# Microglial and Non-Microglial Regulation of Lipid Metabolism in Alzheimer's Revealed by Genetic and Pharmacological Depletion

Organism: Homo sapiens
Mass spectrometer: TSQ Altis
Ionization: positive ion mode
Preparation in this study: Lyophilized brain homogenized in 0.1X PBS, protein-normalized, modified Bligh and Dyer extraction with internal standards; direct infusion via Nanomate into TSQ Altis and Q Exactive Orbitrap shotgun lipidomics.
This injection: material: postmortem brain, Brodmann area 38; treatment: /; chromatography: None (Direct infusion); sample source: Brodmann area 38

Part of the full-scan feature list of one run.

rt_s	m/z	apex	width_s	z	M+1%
55	431.1	1.1e5	10	-	-
55	390.2	1.0e5	4	-	-
55	430.2	9.7e4	10	-	-
55	426.2	9.3e4	6	-	-
55	446.2	8.3e4	7	-	-
56	519.3	9.2e5	3	1	39
56	521.3	3.3e5	3	-	-
56	522.3	2.5e5	3	-	-
56	413.1	2.3e5	7	-	-
56	542.2	2.1e5	8	-	-
56	496.1	1.7e5	5	-	-
56	467.3	1.5e5	6	-	-
56	554.1	1.4e5	5	-	-
56	448.3	1.4e5	9	-	-
56	489.3	1.3e5	2	-	-
56	447.3	1.1e5	3	-	-
58	360.3	1.8e6	3	1	31
58	350.1	1.2e6	3	-	-
58	351.1	9.8e5	2	1	21
58	223.1	8.8e5	3	-	-
58	369.3	8.6e5	2	-	-
58	348.2	7.6e5	2	-	-
58	363.2	7.0e5	3	-	-
58	283.1	6.9e5	3	-	-
58	343.1	6.1e5	3	1	33
58	342.1	5.4e5	2	-	-
58	275.1	4.7e5	3	-	-
58	329.1	4.5e5	4	1	25
58	291.1	4.1e5	3	-	-
58	355.1	3.5e5	3	1	35
58	347.2	3.2e5	3	-	-
58	242.1	3.1e5	3	-	-
58	331.1	3.1e5	3	-	-
58	240.1	2.8e5	3	-	-
58	345.1	2.8e5	3	-	-
58	377.2	2.1e5	3	-	-
58	357.1	2.0e5	3	1	32
58	371.1	1.9e5	4	-	-
58	346.2	1.8e5	3	-	-
58	468.2	1.5e5	8	-	-
58	272.1	1.5e5	3	-	-
58	372.1	1.0e5	2	-	-
58	260.1	9.4e4	3	-	-
59	368.4	2.0e6	4	-	-
59	333.2	1.4e6	4	1	11
59	338.0	1.3e6	4	1	33
59	379.2	1.1e6	4	1	24
59	335.1	7.9e5	3	1	28
59	367.1	7.5e5	3	-	-
59	340.3	5.6e5	2	-	-
59	353.1	5.4e5	4	1	27
59	328.2	4.1e5	2	-	-
59	406.2	3.4e5	3	-	-
59	407.2	3.1e5	3	-	-
59	341.2	2.5e5	3	-	-
59	359.1	1.6e5	4	-	-
59	373.1	1.1e5	3	-	-
59	384.1	9.4e4	3	-	-
59	454.2	9.3e4	10	-	-
59	415.8	8.5e4	9	-	-
